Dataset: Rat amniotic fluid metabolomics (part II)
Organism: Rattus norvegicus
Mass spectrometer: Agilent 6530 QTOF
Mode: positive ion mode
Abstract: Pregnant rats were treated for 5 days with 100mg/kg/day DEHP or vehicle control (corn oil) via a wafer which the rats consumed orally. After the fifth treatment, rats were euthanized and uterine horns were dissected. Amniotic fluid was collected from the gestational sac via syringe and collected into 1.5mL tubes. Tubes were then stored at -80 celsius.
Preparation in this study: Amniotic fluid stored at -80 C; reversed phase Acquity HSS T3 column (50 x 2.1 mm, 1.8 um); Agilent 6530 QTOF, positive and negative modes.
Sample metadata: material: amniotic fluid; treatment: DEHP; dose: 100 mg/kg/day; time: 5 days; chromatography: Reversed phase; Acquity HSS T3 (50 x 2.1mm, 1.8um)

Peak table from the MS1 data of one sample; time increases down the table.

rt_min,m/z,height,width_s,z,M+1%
21.10,389.196,4.7e3,4,1,28
21.10,281.216,2.3e3,7,-,-
21.10,448.343,2.1e3,4,1,42
21.12,140.961,3.4e3,6,-,-
21.12,505.272,2.7e3,2,1,33
21.12,312.362,2.3e3,4,1,29
21.12,206.164,1.9e3,4,-,-
21.13,253.214,4.7e3,7,1,16
21.13,142.978,3.5e3,9,-,-
21.13,175.603,2.6e3,6,-,-
21.13,287.157,2.0e3,3,-,-
21.15,355.240,2.1e3,2,-,-
21.16,200.023,2.0e3,8,-,-
21.16,185.109,1.8e3,9,-,-
21.17,279.217,2.1e3,3,-,-
21.18,265.180,2.2e3,3,-,-
21.18,203.055,1.9e3,4,-,-
21.19,339.251,8.4e3,4,1,21
21.19,355.228,4.8e3,2,-,-
21.19,198.625,3.4e3,4,-,-
21.19,178.116,2.7e3,4,-,-
21.21,402.358,4.7e3,4,1,26
21.21,117.957,1.8e3,24,-,-
21.22,241.216,3.1e3,5,-,-
21.23,156.987,2.9e3,28,-,-
21.23,295.213,2.7e3,3,-,-
21.25,371.327,5.4e3,4,-,-
21.25,393.309,5.0e3,4,1,29
21.25,140.962,3.4e3,7,-,-
21.26,372.345,6.1e3,3,1,25
21.26,185.110,2.1e3,6,-,-
21.26,200.025,2.0e3,30,-,-
21.27,142.031,2.7e3,8,-,-
21.28,144.981,4.1e3,25,-,-
21.29,127.985,6.4e3,464,-,-
21.29,305.240,3.6e3,5,-,-
21.31,174.961,2.1e3,14,-,-
21.32,253.632,5.1e3,4,-,-
21.32,468.310,5.0e3,4,-,-
21.32,400.342,4.5e3,4,1,34
21.32,325.233,2.0e3,10,1,34
21.33,490.288,1.8e3,4,-,-
21.33,355.248,2.5e3,4,-,-
21.34,335.240,2.6e3,19,-,-
21.35,174.956,1.9e3,3,-,-
21.36,337.237,6.3e3,32,-,-
21.36,309.233,2.9e3,8,-,-
21.36,143.090,2.6e3,4,-,-
21.37,255.231,6.2e3,5,1,20
21.37,247.226,5.9e3,4,1,20
21.37,311.194,5.0e3,7,1,22
21.37,313.233,3.6e3,4,1,30
21.37,249.182,3.0e3,12,1,18
21.37,296.224,2.9e3,12,-,-
21.38,369.245,3.2e3,6,-,-
21.38,331.181,3.1e3,4,1,23
21.38,352.222,2.1e3,5,-,-
21.38,263.199,3.4e3,15,-,-
21.38,86.960,2.2e3,166,-,-
21.38,297.229,1.9e3,4,-,-
21.39,281.217,2.4e3,7,-,-
21.40,142.983,4.6e3,10,-,-
21.40,283.230,3.0e3,4,-,-
21.41,382.441,3.0e3,4,-,-
21.41,233.189,2.2e3,5,-,-
21.41,92.474,2.0e3,46,-,-
21.42,157.576,3.1e3,3,-,-
21.42,283.235,2.8e3,7,-,-
21.43,319.225,6.3e3,28,-,-
21.43,85.964,2.6e3,139,-,-
21.43,360.363,2.1e3,6,-,-
21.43,399.252,5.0e3,4,1,26
21.43,355.243,2.8e3,13,-,-
21.44,337.110,2.0e3,5,-,-
21.45,295.218,8.5e3,5,-,-
21.45,174.958,2.0e3,3,-,-
21.46,311.199,3.0e3,4,-,-
21.47,317.207,3.4e3,10,-,-
21.47,309.235,3.4e3,8,-,-
21.47,339.245,2.3e3,8,-,-
21.47,645.290,2.0e3,5,1,44
21.48,140.962,4.4e3,6,-,-
21.48,343.224,3.9e3,7,-,-
21.48,583.256,3.2e3,5,1,44
21.48,112.987,2.2e3,18,-,-
21.48,349.236,4.0e3,8,-,-
21.49,281.222,2.3e3,4,-,-
21.50,279.223,3.0e3,11,-,-
21.50,347.221,2.8e3,5,-,-
21.50,117.959,2.2e3,12,-,-
21.51,426.357,3.5e3,4,1,36
21.51,142.031,2.8e3,9,-,-
21.51,186.599,2.6e3,5,-,-
21.51,140.069,2.4e3,53,-,-
21.51,147.952,2.0e3,21,-,-
21.52,311.210,2.2e3,5,-,-
21.53,310.239,4.3e3,4,-,-
21.53,324.257,1.9e3,11,-,-
21.53,331.172,1.9e3,6,-,-
21.53,284.239,4.2e3,5,-,-
21.53,275.197,1.8e3,21,-,-
21.54,368.352,3.9e3,3,-,-
21.54,371.223,2.2e3,6,-,-
21.54,322.254,2.0e3,5,-,-
21.55,293.205,4.3e3,3,-,-
21.57,552.261,2.7e3,3,1,38
21.57,339.243,2.4e3,3,-,-
21.57,254.633,2.1e3,5,-,-
21.57,104.108,2.1e3,4,-,-
21.57,283.133,1.8e3,3,-,-
21.58,295.608,3.1e3,4,-,-
21.58,156.987,2.7e3,37,-,-
21.58,361.237,2.3e3,4,-,-
21.58,432.194,2.0e3,5,-,-
21.58,296.215,1.8e3,5,-,-
21.59,185.990,3.0e3,6,-,-
21.60,355.250,2.2e3,9,-,-
21.60,341.219,1.9e3,11,-,-
21.61,115.958,5.4e3,131,-,-
21.61,187.985,1.9e3,5,-,-
21.62,277.214,4.5e3,7,1,21
21.62,331.190,2.6e3,5,-,-
21.62,129.025,2.3e3,3,-,-
21.63,322.269,5.7e3,7,-,-
21.63,323.255,6.5e3,16,-,-
21.63,140.962,4.5e3,5,-,-
21.63,335.244,3.6e3,19,-,-
21.63,203.054,2.1e3,30,-,-
21.64,293.211,6.2e3,5,-,-
21.64,338.248,1.8e3,8,-,-
21.65,306.249,2.1e3,16,-,-
21.66,266.640,7.4e3,5,-,-
21.66,494.325,7.0e3,5,-,-
21.66,516.307,3.0e3,4,1,33
21.66,187.983,2.2e3,3,-,-
21.67,373.235,8.7e3,3,1,25
21.67,143.029,2.5e3,30,-,-
21.67,367.232,2.2e3,8,-,-
21.67,117.957,2.0e3,23,-,-
21.67,147.104,1.9e3,6,-,-
21.68,551.217,3.7e3,5,-,-
21.68,291.227,1.9e3,5,-,-
21.69,112.007,1.9e3,65,-,-
21.70,307.225,7.4e3,4,-,-
21.70,419.168,2.6e3,5,1,37
21.71,387.149,9.5e3,3,-,-
21.71,168.032,9.4e3,3,-,-
21.71,262.169,5.1e3,4,-,-
21.71,163.090,5.0e3,6,-,-
21.71,404.186,4.3e3,4,-,-
21.71,257.093,4.2e3,4,-,-
21.71,377.192,3.5e3,6,-,-
21.71,418.166,2.7e3,3,-,-
21.71,439.165,2.5e3,3,-,-
21.71,71.050,2.4e3,3,-,-
21.71,315.191,2.2e3,8,-,-
21.71,283.258,2.0e3,4,-,-
21.72,449.300,7.2e3,2,2,58
21.72,293.226,7.2e3,3,-,-
21.72,163.088,5.4e3,4,2,23
21.72,657.387,5.3e3,3,1,37
21.72,361.151,3.4e3,4,-,-
21.72,375.170,2.7e3,3,-,-
21.72,227.034,2.0e3,3,-,-
21.73,369.384,8.1e3,5,1,28
21.74,430.388,3.7e3,4,-,-
21.75,293.220,4.4e3,4,-,-
21.75,399.252,3.6e3,4,-,-
21.75,359.193,2.1e3,3,-,-
21.76,285.139,7.5e3,4,-,-
21.76,341.158,6.7e3,4,-,-
21.76,343.222,6.2e3,3,1,29
21.76,337.160,4.9e3,2,-,-
21.76,327.157,4.3e3,3,-,-
21.76,338.263,4.1e3,2,-,-
21.76,303.231,4.1e3,4,-,-
21.76,564.310,3.5e3,3,-,-
21.76,296.215,2.6e3,4,-,-
21.76,271.158,2.4e3,4,-,-
21.76,297.238,2.2e3,11,-,-
21.76,169.559,1.9e3,4,-,-
21.77,542.325,6.5e3,4,1,37
21.77,290.640,5.8e3,4,-,-
21.77,140.583,4.6e3,3,-,-
21.77,394.329,4.5e3,3,-,-
21.77,298.137,3.6e3,5,-,-
21.77,296.133,3.5e3,4,-,-
21.78,385.378,5.7e3,3,1,24
21.78,540.308,4.1e3,3,1,40
21.78,439.314,3.6e3,3,-,-
21.78,339.245,3.4e3,10,-,-
21.78,161.101,2.9e3,4,-,-
21.78,419.173,2.5e3,14,-,-
21.78,493.314,2.1e3,3,-,-
21.78,203.061,1.9e3,3,-,-
21.78,278.640,9.9e3,3,-,-
21.78,518.324,8.8e3,4,1,33
21.78,380.257,6.9e3,10,1,31
21.78,397.238,5.0e3,13,1,33
21.78,307.237,4.4e3,3,-,-
